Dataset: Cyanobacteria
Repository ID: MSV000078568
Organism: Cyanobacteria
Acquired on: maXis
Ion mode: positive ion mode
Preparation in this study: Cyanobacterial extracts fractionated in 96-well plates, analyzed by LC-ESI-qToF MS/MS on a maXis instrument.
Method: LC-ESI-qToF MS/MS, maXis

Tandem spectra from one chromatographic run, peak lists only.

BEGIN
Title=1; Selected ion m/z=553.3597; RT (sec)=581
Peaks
551.630 = 1000
517.539 = 765
543.908 = 765
154.916 = 735
176.139 = 662
551.368 = 662
155.114 = 647
415.809 = 647
489.973 = 647
550.915 = 647
226.951 = 632
416.849 = 632
505.324 = 618
543.376 = 618
550.632 = 618
456.185 = 574
352.900 = 559
392.235 = 559
END

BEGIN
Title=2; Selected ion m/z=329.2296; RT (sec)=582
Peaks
286.284 = 1000
268.284 = 530
304.292 = 515
326.351 = 447
285.282 = 432
327.232 = 402
205.080 = 394
216.940 = 394
269.893 = 364
296.291 = 356
305.300 = 348
327.135 = 341
140.151 = 333
261.147 = 333
299.148 = 333
181.158 = 318
234.118 = 318
250.866 = 318
END

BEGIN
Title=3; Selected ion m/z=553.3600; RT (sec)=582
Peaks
550.623 = 1000
200.047 = 778
272.193 = 778
550.677 = 764
551.362 = 722
503.362 = 708
518.363 = 694
519.333 = 653
372.288 = 639
471.300 = 597
184.889 = 583
486.868 = 583
239.903 = 555
128.971 = 541
183.132 = 528
488.784 = 528
130.945 = 514
551.434 = 486
END

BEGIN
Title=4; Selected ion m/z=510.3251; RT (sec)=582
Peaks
508.579 = 1000
184.887 = 177
453.778 = 126
390.341 = 107
224.854 = 100
507.299 = 98
507.339 = 96
465.353 = 86
232.131 = 82
397.221 = 81
249.132 = 75
373.214 = 72
474.325 = 72
507.133 = 72
508.446 = 72
270.315 = 70
354.377 = 68
441.936 = 68
END

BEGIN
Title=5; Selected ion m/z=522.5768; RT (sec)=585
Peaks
488.337 = 1000
270.315 = 653
488.830 = 474
519.359 = 447
320.859 = 395
520.575 = 321
508.514 = 290
454.164 = 279
263.122 = 274
518.852 = 263
186.881 = 253
396.677 = 253
420.897 = 247
350.789 = 242
519.023 = 242
394.382 = 237
454.321 = 237
482.792 = 237
END

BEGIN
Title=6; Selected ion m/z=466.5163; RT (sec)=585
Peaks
242.285 = 1000
185.922 = 896
464.280 = 851
443.225 = 821
107.972 = 717
329.239 = 702
463.260 = 687
173.985 = 672
289.144 = 642
126.985 = 612
464.524 = 612
259.910 = 597
311.889 = 597
330.245 = 597
461.005 = 597
259.731 = 582
428.171 = 582
324.813 = 567
END

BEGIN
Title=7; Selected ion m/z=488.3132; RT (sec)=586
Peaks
486.337 = 1000
485.350 = 779
178.120 = 615
216.928 = 577
144.079 = 558
191.124 = 558
486.368 = 548
451.716 = 529
477.846 = 519
226.952 = 500
352.906 = 481
362.724 = 471
419.209 = 471
161.836 = 462
294.936 = 462
351.198 = 462
485.854 = 462
210.115 = 442
END

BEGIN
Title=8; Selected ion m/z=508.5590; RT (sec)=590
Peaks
256.259 = 1000
397.228 = 684
226.957 = 650
371.167 = 550
284.305 = 458
210.114 = 442
256.315 = 425
424.153 = 417
257.264 = 409
456.903 = 400
306.893 = 383
346.794 = 383
467.807 = 383
158.966 = 375
505.306 = 375
123.938 = 367
437.229 = 367
465.167 = 367
END

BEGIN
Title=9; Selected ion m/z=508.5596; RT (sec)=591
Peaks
439.143 = 1000
371.159 = 741
431.794 = 602
409.236 = 574
506.556 = 565
306.894 = 528
373.217 = 528
234.002 = 519
506.318 = 509
184.892 = 482
350.107 = 482
248.102 = 463
256.256 = 463
338.973 = 463
246.122 = 454
429.069 = 454
261.166 = 444
358.177 = 444
END

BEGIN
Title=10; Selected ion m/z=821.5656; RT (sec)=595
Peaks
226.957 = 1000
430.912 = 990
429.244 = 893
362.930 = 839
534.429 = 602
818.481 = 602
402.888 = 592
809.725 = 592
524.470 = 560
305.191 = 527
320.869 = 516
607.353 = 516
216.907 = 484
568.584 = 484
811.011 = 484
311.032 = 473
400.292 = 473
589.806 = 473
END

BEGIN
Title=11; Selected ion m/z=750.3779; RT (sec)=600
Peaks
709.457 = 1000
710.461 = 529
711.458 = 504
712.457 = 242
713.464 = 55
693.419 = 52
413.308 = 42
END

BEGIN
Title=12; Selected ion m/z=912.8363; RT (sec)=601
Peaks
522.654 = 1000
523.656 = 425
524.657 = 107
226.977 = 63
520.637 = 53
END

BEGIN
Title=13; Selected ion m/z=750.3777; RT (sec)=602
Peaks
709.461 = 1000
711.461 = 513
710.465 = 474
413.311 = 207
712.463 = 170
693.425 = 77
713.465 = 61
414.315 = 42
END

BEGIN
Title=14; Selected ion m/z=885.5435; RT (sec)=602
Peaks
495.352 = 1000
413.312 = 731
496.361 = 513
226.976 = 502
158.983 = 324
414.308 = 211
454.682 = 175
171.019 = 164
242.942 = 164
362.977 = 160
802.912 = 160
609.873 = 156
351.142 = 153
479.111 = 153
871.929 = 153
374.287 = 149
422.867 = 146
493.453 = 146
END

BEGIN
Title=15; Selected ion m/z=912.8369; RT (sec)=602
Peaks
522.656 = 1000
523.659 = 445
524.666 = 123
226.978 = 72
362.967 = 59
909.735 = 53
910.756 = 50
439.209 = 45
208.943 = 41
150.045 = 41
END

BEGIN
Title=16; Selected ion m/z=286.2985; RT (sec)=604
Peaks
284.294 = 1000
268.299 = 42
END

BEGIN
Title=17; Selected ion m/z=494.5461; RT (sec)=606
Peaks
226.949 = 1000
492.550 = 493
242.287 = 391
427.274 = 377
433.260 = 355
379.402 = 348
158.968 = 333
243.256 = 326
270.285 = 326
364.978 = 326
243.296 = 312
247.802 = 312
357.165 = 312
286.855 = 304
429.177 = 304
490.581 = 304
291.151 = 297
326.088 = 297
END

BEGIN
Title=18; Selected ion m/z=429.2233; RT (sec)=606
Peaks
226.952 = 1000
427.286 = 498
90.985 = 169
158.965 = 162
362.936 = 97
351.054 = 94
181.099 = 92
340.353 = 92
252.871 = 90
162.972 = 78
385.184 = 75
246.957 = 72
227.963 = 66
235.906 = 65
383.132 = 63
249.179 = 60
END

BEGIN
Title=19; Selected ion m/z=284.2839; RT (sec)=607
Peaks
266.281 = 1000
241.888 = 642
267.284 = 579
282.315 = 579
98.094 = 558
219.131 = 558
282.158 = 537
159.135 = 516
245.876 = 505
128.161 = 495
265.260 = 484
218.278 = 474
159.811 = 463
168.175 = 463
168.950 = 442
217.086 = 431
219.999 = 431
220.985 = 431
END

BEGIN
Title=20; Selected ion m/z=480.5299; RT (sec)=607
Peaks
413.259 = 1000
477.306 = 604
324.806 = 488
473.778 = 465
411.126 = 453
441.349 = 453
411.005 = 442
464.510 = 442
478.314 = 442
243.932 = 430
448.072 = 418
227.251 = 407
425.818 = 407
414.277 = 372
END

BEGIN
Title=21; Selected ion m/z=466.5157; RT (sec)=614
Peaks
226.951 = 1000
242.282 = 782
421.088 = 604
427.284 = 585
464.519 = 545
428.294 = 505
159.975 = 495
353.803 = 446
157.985 = 436
158.962 = 406
244.937 = 396
234.014 = 386
251.922 = 366
399.201 = 366
463.353 = 366
421.129 = 357
429.283 = 357
463.293 = 347
END

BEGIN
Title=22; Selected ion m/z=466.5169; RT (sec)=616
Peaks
428.287 = 1000
427.281 = 765
399.221 = 643
265.957 = 551
464.420 = 469
430.736 = 449
235.127 = 439
360.210 = 439
243.289 = 418
406.126 = 408
463.773 = 408
218.040 = 398
184.886 = 388
362.969 = 378
435.225 = 367
463.267 = 367
158.967 = 357
242.285 = 316
END

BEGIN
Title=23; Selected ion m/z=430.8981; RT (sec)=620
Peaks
226.951 = 1000
158.962 = 430
428.283 = 316
429.300 = 143
279.081 = 109
312.289 = 100
429.143 = 100
395.089 = 98
107.976 = 94
296.787 = 88
253.875 = 86
100.004 = 85
124.084 = 83
308.328 = 83
406.912 = 83
318.858 = 79
185.059 = 77
263.161 = 77
END

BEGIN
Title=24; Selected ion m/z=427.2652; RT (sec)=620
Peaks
226.952 = 1000
424.487 = 356
425.358 = 266
158.963 = 249
188.104 = 190
243.935 = 173
288.920 = 166
220.959 = 163
362.923 = 131
425.484 = 131
385.234 = 128
425.441 = 121
425.283 = 87
END

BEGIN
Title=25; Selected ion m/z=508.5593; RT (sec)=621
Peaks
441.291 = 1000
442.297 = 809
226.950 = 745
439.150 = 681
256.258 = 628
371.161 = 606
256.303 = 596
464.536 = 585
306.893 = 564
474.814 = 564
506.334 = 564
292.895 = 511
439.287 = 511
374.228 = 500
270.318 = 479
242.929 = 447
505.350 = 447
246.816 = 436
END

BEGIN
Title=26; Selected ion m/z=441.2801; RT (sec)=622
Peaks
439.282 = 1000
373.798 = 667
286.060 = 515
373.202 = 505
271.966 = 485
439.478 = 434
262.912 = 414
386.838 = 414
438.282 = 414
329.200 = 394
316.159 = 384
421.220 = 374
438.490 = 374
226.951 = 364
421.028 = 364
371.834 = 354
374.876 = 354
371.166 = 323
END

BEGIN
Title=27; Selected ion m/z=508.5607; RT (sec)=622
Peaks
441.291 = 1000
226.947 = 583
284.295 = 537
327.138 = 500
268.965 = 490
256.262 = 481
439.175 = 481
197.099 = 472
196.064 = 463
301.980 = 444
489.320 = 435
217.174 = 417
404.164 = 407
449.789 = 398
116.108 = 389
462.159 = 389
505.356 = 389
302.846 = 379
END

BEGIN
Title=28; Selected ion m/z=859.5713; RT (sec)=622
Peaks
441.296 = 1000
442.301 = 512
226.954 = 195
443.298 = 138
439.282 = 112
443.257 = 83
467.541 = 72
442.517 = 70
317.162 = 69
175.956 = 68
466.552 = 62
482.323 = 62
420.909 = 60
458.261 = 59
320.880 = 57
362.929 = 55
439.174 = 55
252.887 = 53
END

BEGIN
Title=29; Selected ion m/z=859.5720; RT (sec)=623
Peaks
441.298 = 1000
442.300 = 402
226.952 = 116
443.298 = 102
439.288 = 65
430.909 = 62
END

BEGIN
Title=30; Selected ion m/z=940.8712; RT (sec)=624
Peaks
522.594 = 1000
523.594 = 488
226.951 = 225
158.965 = 149
362.919 = 122
524.607 = 120
430.922 = 102
441.304 = 97
393.382 = 84
326.224 = 82
702.844 = 80
838.788 = 80
580.826 = 79
227.950 = 76
429.234 = 76
536.797 = 76
242.931 = 72
520.593 = 72
END

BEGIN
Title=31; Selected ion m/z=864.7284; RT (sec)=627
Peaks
441.299 = 1000
442.301 = 869
443.305 = 499
444.311 = 162
522.599 = 136
226.954 = 124
252.875 = 98
728.784 = 89
218.917 = 86
320.861 = 77
463.072 = 77
284.806 = 71
862.633 = 71
523.595 = 69
269.158 = 65
569.806 = 65
818.596 = 65
319.901 = 63
END

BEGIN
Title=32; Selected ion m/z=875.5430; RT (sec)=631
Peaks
457.275 = 1000
458.276 = 390
226.953 = 258
459.265 = 165
362.928 = 160
430.923 = 151
457.375 = 127
252.872 = 125
456.832 = 125
634.889 = 124
566.899 = 122
442.300 = 112
453.295 = 108
770.860 = 108
227.179 = 91
320.870 = 91
441.295 = 88
592.846 = 88
END

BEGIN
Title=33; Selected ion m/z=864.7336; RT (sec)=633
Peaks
441.298 = 1000
442.301 = 983
443.305 = 345
444.305 = 51
END

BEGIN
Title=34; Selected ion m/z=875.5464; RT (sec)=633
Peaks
457.273 = 1000
458.276 = 493
459.275 = 194
226.952 = 167
362.929 = 117
227.951 = 97
252.880 = 85
872.606 = 72
396.103 = 69
472.900 = 69
441.296 = 68
302.981 = 66
634.911 = 66
832.291 = 65
253.106 = 61
457.357 = 59
830.529 = 59
389.874 = 56
END

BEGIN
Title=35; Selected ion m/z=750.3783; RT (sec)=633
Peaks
709.382 = 1000
711.380 = 520
710.384 = 387
712.381 = 156
END

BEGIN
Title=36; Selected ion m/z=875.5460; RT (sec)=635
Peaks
457.273 = 1000
458.278 = 262
459.275 = 219
441.293 = 190
362.922 = 166
226.951 = 136
455.301 = 86
442.295 = 83
498.897 = 78
252.878 = 75
453.289 = 69
456.994 = 68
243.942 = 66
710.407 = 65
873.588 = 65
459.349 = 64
588.237 = 62
602.782 = 62
END

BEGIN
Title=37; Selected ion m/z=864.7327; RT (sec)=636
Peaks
442.302 = 1000
441.298 = 883
443.306 = 353
444.305 = 120
226.949 = 97
158.964 = 89
321.858 = 72
388.853 = 70
445.306 = 46
END

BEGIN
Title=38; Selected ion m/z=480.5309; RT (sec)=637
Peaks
441.300 = 1000
442.301 = 394
443.301 = 50
END

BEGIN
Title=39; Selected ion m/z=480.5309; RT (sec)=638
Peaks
441.296 = 1000
442.298 = 195
443.299 = 67
END

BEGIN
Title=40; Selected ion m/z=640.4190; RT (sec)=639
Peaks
226.949 = 1000
441.304 = 716
283.260 = 629
311.299 = 578
219.099 = 526
637.961 = 526
439.145 = 474
301.141 = 448
430.914 = 448
223.257 = 440
158.962 = 405
300.682 = 405
638.640 = 405
606.867 = 397
638.463 = 397
336.940 = 388
575.830 = 388
243.940 = 379
END

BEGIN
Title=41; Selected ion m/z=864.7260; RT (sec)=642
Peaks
441.298 = 1000
442.301 = 866
443.308 = 388
226.952 = 279
158.963 = 127
315.162 = 127
566.898 = 88
267.801 = 87
456.830 = 82
320.862 = 73
385.274 = 73
441.380 = 70
213.759 = 69
316.160 = 69
441.907 = 69
444.316 = 67
593.840 = 64
238.908 = 61
END

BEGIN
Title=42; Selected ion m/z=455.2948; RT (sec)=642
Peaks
362.920 = 1000
453.293 = 955
453.358 = 775
329.178 = 753
385.176 = 719
320.864 = 685
253.885 = 674
294.929 = 562
180.981 = 539
441.286 = 539
252.879 = 528
135.048 = 517
387.182 = 517
435.245 = 517
353.324 = 494
412.253 = 494
226.945 = 483
372.160 = 483
END

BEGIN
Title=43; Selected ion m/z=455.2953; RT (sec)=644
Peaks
453.292 = 1000
226.949 = 581
453.234 = 500
452.303 = 431
252.872 = 412
202.899 = 388
386.183 = 381
210.120 = 356
239.840 = 356
316.150 = 350
316.878 = 344
184.891 = 325
238.904 = 319
411.715 = 312
318.879 = 306
451.186 = 287
385.237 = 281
175.015 = 275
END

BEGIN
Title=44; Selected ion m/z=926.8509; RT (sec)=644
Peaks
494.563 = 1000
495.566 = 489
226.955 = 242
508.585 = 188
362.924 = 169
158.965 = 134
592.819 = 127
456.834 = 122
218.913 = 92
923.008 = 92
320.876 = 90
442.304 = 90
762.815 = 89
461.363 = 83
159.969 = 82
118.879 = 80
227.956 = 78
362.351 = 78
END

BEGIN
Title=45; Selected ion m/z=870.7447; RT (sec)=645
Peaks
455.312 = 1000
441.296 = 903
456.318 = 365
442.298 = 266
226.950 = 158
315.157 = 106
438.503 = 88
457.261 = 86
430.915 = 73
566.879 = 70
158.962 = 61
634.880 = 57
362.927 = 57
830.287 = 55
453.292 = 49
455.393 = 47
832.260 = 46
443.298 = 45
END

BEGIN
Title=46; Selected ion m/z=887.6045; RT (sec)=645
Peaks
455.311 = 1000
456.315 = 413
158.966 = 172
471.288 = 111
226.952 = 110
472.298 = 98
453.289 = 94
362.945 = 88
167.020 = 83
441.297 = 81
473.328 = 80
242.926 = 78
375.254 = 78
430.921 = 78
592.840 = 77
371.163 = 75
315.168 = 74
135.050 = 73
END

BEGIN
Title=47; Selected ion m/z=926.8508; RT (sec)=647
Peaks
494.566 = 1000
495.571 = 665
226.955 = 172
508.581 = 141
498.895 = 103
243.946 = 86
509.589 = 81
227.957 = 80
438.530 = 78
393.072 = 76
158.967 = 73
496.571 = 72
362.927 = 68
270.970 = 64
597.061 = 64
200.954 = 62
598.846 = 61
454.360 = 60
END

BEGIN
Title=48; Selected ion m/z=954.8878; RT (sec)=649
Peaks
522.599 = 1000
523.601 = 379
226.953 = 215
524.601 = 132
521.576 = 101
207.111 = 73
258.159 = 72
488.912 = 71
158.962 = 68
462.549 = 67
787.758 = 67
359.887 = 65
405.121 = 65
601.210 = 64
456.321 = 63
814.707 = 63
228.956 = 61
424.867 = 61
END

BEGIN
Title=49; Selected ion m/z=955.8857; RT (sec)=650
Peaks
522.595 = 1000
523.598 = 749
226.951 = 210
455.311 = 165
498.898 = 109
524.599 = 94
494.557 = 89
158.962 = 83
184.897 = 79
430.912 = 79
380.022 = 78
536.607 = 72
919.826 = 72
145.118 = 70
465.566 = 65
242.914 = 63
651.863 = 63
788.918 = 63
END

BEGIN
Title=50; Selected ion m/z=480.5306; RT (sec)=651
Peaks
441.297 = 1000
442.295 = 352
256.297 = 316
296.293 = 286
270.317 = 260
242.293 = 255
389.177 = 255
441.344 = 255
299.977 = 245
463.198 = 240
254.274 = 230
478.310 = 214
243.954 = 204
443.315 = 204
377.670 = 199
343.129 = 189
371.231 = 189
408.197 = 189
END

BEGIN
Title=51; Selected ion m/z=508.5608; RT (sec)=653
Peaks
441.294 = 1000
439.153 = 913
306.896 = 790
312.345 = 691
252.871 = 679
505.340 = 654
139.135 = 592
256.300 = 568
256.259 = 555
485.081 = 555
318.801 = 543
272.803 = 531
462.954 = 531
506.312 = 518
257.260 = 506
371.153 = 506
421.211 = 506
506.582 = 494
END

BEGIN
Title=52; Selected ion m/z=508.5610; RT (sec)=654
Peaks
506.562 = 1000
441.291 = 777
439.139 = 518
379.917 = 446
315.905 = 424
506.525 = 403
468.801 = 389
111.113 = 367
318.787 = 367
270.321 = 360
476.776 = 360
135.055 = 353
262.948 = 338
276.961 = 338
371.145 = 338
306.903 = 317
326.339 = 317
378.750 = 317
END

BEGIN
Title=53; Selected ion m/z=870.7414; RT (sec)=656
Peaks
455.311 = 1000
441.295 = 604
226.950 = 358
438.501 = 211
456.318 = 201
430.913 = 183
439.507 = 180
442.297 = 164
566.888 = 104
362.922 = 91
702.852 = 90
158.967 = 82
236.952 = 62
269.906 = 62
634.875 = 61
294.940 = 57
457.318 = 56
146.101 = 54
END

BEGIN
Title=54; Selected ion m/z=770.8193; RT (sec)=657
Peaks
226.952 = 1000
498.905 = 818
362.927 = 459
430.912 = 400
566.887 = 353
634.869 = 268
158.965 = 223
431.912 = 180
455.309 = 129
568.896 = 117
294.938 = 109
498.857 = 106
770.828 = 95
494.560 = 89
473.068 = 83
316.702 = 82
635.872 = 82
265.963 = 80
END

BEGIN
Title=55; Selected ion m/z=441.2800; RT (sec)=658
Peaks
438.500 = 1000
439.504 = 712
371.160 = 152
226.946 = 112
158.960 = 101
372.166 = 94
140.055 = 87
295.277 = 79
175.038 = 66
260.899 = 66
439.766 = 65
254.288 = 64
410.267 = 64
398.264 = 62
151.041 = 61
406.254 = 60
172.923 = 59
261.771 = 59
END

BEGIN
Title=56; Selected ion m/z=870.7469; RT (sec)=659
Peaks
455.314 = 1000
441.294 = 729
226.950 = 651
438.498 = 369
442.299 = 341
456.318 = 326
362.923 = 207
566.888 = 194
430.912 = 166
158.965 = 145
567.886 = 136
439.500 = 124
867.517 = 121
457.318 = 115
398.180 = 104
158.984 = 96
208.867 = 96
867.109 = 94
END

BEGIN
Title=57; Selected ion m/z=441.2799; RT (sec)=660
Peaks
438.501 = 1000
439.503 = 495
439.145 = 123
315.148 = 114
371.166 = 70
306.899 = 69
287.806 = 60
437.474 = 59
439.103 = 59
218.929 = 57
330.704 = 56
109.102 = 55
226.951 = 55
395.362 = 53
439.458 = 52
256.256 = 51
301.017 = 50
424.879 = 50
END

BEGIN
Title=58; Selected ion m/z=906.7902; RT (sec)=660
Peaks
226.950 = 1000
362.925 = 288
634.876 = 227
770.852 = 204
294.936 = 197
702.866 = 167
430.908 = 158
471.285 = 113
702.962 = 104
838.837 = 104
616.969 = 100
494.564 = 99
158.962 = 93
455.316 = 87
216.922 = 84
451.158 = 84
430.947 = 82
284.285 = 80
END

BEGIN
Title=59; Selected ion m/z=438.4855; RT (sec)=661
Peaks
371.164 = 1000
242.282 = 523
214.250 = 464
286.313 = 464
320.858 = 381
406.212 = 355
248.995 = 342
328.040 = 335
179.109 = 329
197.080 = 329
322.861 = 329
428.004 = 323
226.951 = 316
323.900 = 310
315.121 = 303
321.873 = 303
337.240 = 297
185.887 = 290
END

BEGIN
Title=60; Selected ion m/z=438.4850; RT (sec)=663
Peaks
371.164 = 1000
372.167 = 465
185.892 = 433
436.655 = 410
399.254 = 402
306.887 = 370
436.780 = 362
218.914 = 354
396.416 = 354
373.164 = 346
436.248 = 346
352.910 = 339
389.179 = 339
270.269 = 331
406.717 = 331
301.175 = 323
301.210 = 323
371.820 = 323
END

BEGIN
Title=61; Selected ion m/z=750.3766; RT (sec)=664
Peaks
709.381 = 1000
711.380 = 654
710.381 = 428
712.380 = 233
747.846 = 70
226.950 = 67
693.346 = 43
END

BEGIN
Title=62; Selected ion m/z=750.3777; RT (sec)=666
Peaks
709.378 = 1000
710.383 = 619
711.378 = 459
712.381 = 273
226.950 = 83
693.348 = 49
END

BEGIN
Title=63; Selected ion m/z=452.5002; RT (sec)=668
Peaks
181.951 = 1000
100.961 = 766
188.983 = 750
450.362 = 719
190.904 = 688
178.983 = 672
449.218 = 625
450.193 = 625
387.174 = 609
390.745 = 609
252.887 = 578
336.826 = 578
450.502 = 578
343.126 = 562
320.860 = 422
END

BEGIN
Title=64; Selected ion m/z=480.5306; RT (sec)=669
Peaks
441.296 = 1000
478.284 = 737
478.527 = 711
158.965 = 684
185.894 = 684
256.293 = 619
390.351 = 619
243.938 = 605
146.119 = 579
258.282 = 579
281.316 = 579
254.290 = 566
414.089 = 553
242.923 = 527
256.262 = 500
365.859 = 500
451.243 = 500
182.020 = 487
END

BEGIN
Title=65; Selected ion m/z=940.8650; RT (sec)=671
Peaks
494.562 = 1000
226.953 = 266
495.566 = 266
430.913 = 197
362.927 = 174
496.575 = 122
566.894 = 113
522.600 = 101
446.885 = 91
634.885 = 83
770.863 = 82
277.143 = 79
363.926 = 78
508.577 = 74
319.185 = 72
375.149 = 70
702.866 = 66
468.878 = 64
END

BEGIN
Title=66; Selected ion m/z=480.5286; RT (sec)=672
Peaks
256.260 = 1000
441.293 = 914
135.055 = 815
284.134 = 757
213.015 = 686
442.311 = 657
425.166 = 643
144.049 = 629
327.955 = 629
466.391 = 629
477.746 = 629
457.371 = 614
242.288 = 586
467.845 = 586
90.975 = 557
284.302 = 557
298.316 = 557
385.453 = 557
END

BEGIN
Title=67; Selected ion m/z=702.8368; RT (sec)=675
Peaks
430.912 = 1000
226.951 = 772
498.900 = 360
362.924 = 343
158.963 = 306
566.889 = 237
698.984 = 172
634.869 = 120
431.915 = 90
699.493 = 80
700.750 = 74
700.966 = 73
227.952 = 62
669.971 = 62
522.898 = 60
670.481 = 55
669.455 = 52
147.122 = 48
END

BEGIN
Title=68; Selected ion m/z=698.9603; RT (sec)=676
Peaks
430.915 = 1000
226.950 = 985
362.929 = 265
158.965 = 224
566.889 = 202
498.911 = 187
312.300 = 117
567.712 = 117
695.498 = 117
696.003 = 102
132.008 = 98
233.145 = 98
87.083 = 96
195.805 = 96
363.933 = 94
514.726 = 94
663.439 = 93
117.090 = 91
END

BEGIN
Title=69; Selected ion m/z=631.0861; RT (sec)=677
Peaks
226.950 = 1000
362.925 = 446
430.913 = 444
498.900 = 288
158.960 = 143
153.160 = 89
566.876 = 89
627.319 = 89
543.021 = 81
277.143 = 77
499.907 = 76
628.400 = 74
233.802 = 72
420.877 = 69
440.986 = 69
537.581 = 67
557.850 = 67
627.530 = 67
END

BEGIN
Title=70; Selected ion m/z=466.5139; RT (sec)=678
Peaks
226.951 = 1000
430.912 = 526
162.998 = 474
432.764 = 465
298.114 = 447
464.512 = 430
159.968 = 421
464.281 = 395
464.380 = 395
302.830 = 386
464.869 = 377
128.949 = 368
158.964 = 368
189.010 = 368
133.086 = 342
285.812 = 333
447.271 = 333
431.966 = 325
END

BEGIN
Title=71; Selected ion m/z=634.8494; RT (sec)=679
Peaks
226.951 = 1000
430.914 = 416
362.928 = 314
158.963 = 216
294.941 = 139
283.266 = 120
498.901 = 116
566.897 = 112
311.295 = 70
90.975 = 66
598.382 = 66
256.265 = 65
451.354 = 65
431.927 = 62
631.455 = 61
243.172 = 57
632.438 = 57
150.129 = 56
END

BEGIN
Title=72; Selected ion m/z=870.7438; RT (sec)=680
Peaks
226.952 = 1000
566.885 = 363
430.913 = 346
634.872 = 259
702.868 = 201
522.596 = 154
158.963 = 141
362.930 = 141
868.555 = 133
431.924 = 114
498.914 = 112
252.885 = 108
553.901 = 108
218.917 = 106
838.884 = 106
771.846 = 100
868.662 = 100
770.829 = 95
END

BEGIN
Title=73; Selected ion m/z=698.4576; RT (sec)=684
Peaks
226.952 = 1000
566.886 = 550
430.914 = 444
498.898 = 183
362.926 = 164
158.964 = 147
311.294 = 143
431.907 = 137
294.927 = 135
173.156 = 116
150.016 = 112
475.414 = 104
156.976 = 93
412.380 = 93
226.095 = 91
696.006 = 91
321.145 = 89
358.947 = 85
END

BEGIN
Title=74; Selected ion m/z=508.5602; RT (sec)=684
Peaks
469.331 = 1000
270.315 = 563
226.950 = 494
286.333 = 373
158.967 = 348
505.804 = 336
425.126 = 323
437.246 = 316
369.184 = 297
396.218 = 291
413.504 = 291
363.801 = 272
216.928 = 266
265.096 = 266
307.983 = 260
489.806 = 260
185.881 = 253
372.168 = 253
END
